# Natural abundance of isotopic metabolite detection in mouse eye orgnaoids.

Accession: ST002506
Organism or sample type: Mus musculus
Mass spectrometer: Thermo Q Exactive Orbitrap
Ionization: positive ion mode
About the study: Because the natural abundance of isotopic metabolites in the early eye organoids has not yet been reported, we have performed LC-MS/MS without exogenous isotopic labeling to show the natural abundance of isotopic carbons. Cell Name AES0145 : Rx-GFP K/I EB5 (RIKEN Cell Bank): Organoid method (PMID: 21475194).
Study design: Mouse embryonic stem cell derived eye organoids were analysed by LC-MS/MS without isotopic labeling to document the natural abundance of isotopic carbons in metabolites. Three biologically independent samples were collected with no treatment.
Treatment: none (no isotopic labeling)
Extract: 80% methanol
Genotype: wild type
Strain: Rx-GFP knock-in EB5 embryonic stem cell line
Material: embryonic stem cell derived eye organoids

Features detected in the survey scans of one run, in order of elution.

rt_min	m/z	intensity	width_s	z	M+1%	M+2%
3.08	393.2855	4.0e7	8	1	22	3
3.08	414.2148	8.4e6	8	-	-	-
3.08	376.2585	5.6e6	8	1	21	-
3.08	165.0508	4.8e6	21	-	-	-
3.08	398.2408	4.5e6	7	-	-	-
3.08	789.4639	1.9e6	7	1	50	-
3.08	483.4153	1.7e6	8	1	30	-
3.08	776.2283	1.5e6	21	1	63	56
3.08	773.4896	1.2e6	7	1	48	-
3.08	858.1723	1.2e6	13	1	79	48
3.08	377.2352	1.2e6	8	-	-	-
3.08	603.4274	1.1e6	11	1	33	-
3.11	531.4072	1.1e7	13	1	31	5
3.11	132.1018	9.6e6	15	-	-	-
3.11	356.2790	2.3e6	8	1	23	-
3.11	421.2344	1.1e6	8	1	27	-
3.11	405.2608	1.0e6	8	-	-	-
3.14	234.1850	4.6e6	8	1	14	-
3.14	444.3312	4.5e6	7	1	25	-
3.14	400.3050	4.2e6	8	1	24	-
3.14	465.2605	2.2e6	8	1	25	-
3.14	509.2866	2.1e6	8	1	29	-
3.14	449.2866	1.5e6	8	1	24	-
3.14	305.2141	1.3e6	7	-	-	-
3.14	493.3126	1.2e6	10	1	25	-
3.14	363.2560	9.6e5	7	-	-	-
3.14	424.3626	8.2e5	8	-	-	-
3.16	432.2372	4.9e7	8	1	27	4
3.16	415.2106	1.8e7	8	1	26	4
3.16	453.1665	6.6e6	10	1	23	6
3.16	488.3574	2.9e6	8	1	30	-
3.16	437.1926	2.1e6	10	1	23	-
3.16	119.0855	1.6e6	8	-	-	-
3.19	159.0650	3.2e6	11	1	7	-
3.19	553.3131	2.0e6	8	1	30	-
3.19	532.3837	1.9e6	8	1	32	-
3.19	818.4068	1.6e6	7	1	60	-
3.19	576.4092	1.2e6	8	1	36	-
3.19	316.2841	8.7e5	8	-	-	-
3.19	294.2270	8.6e5	8	-	-	-
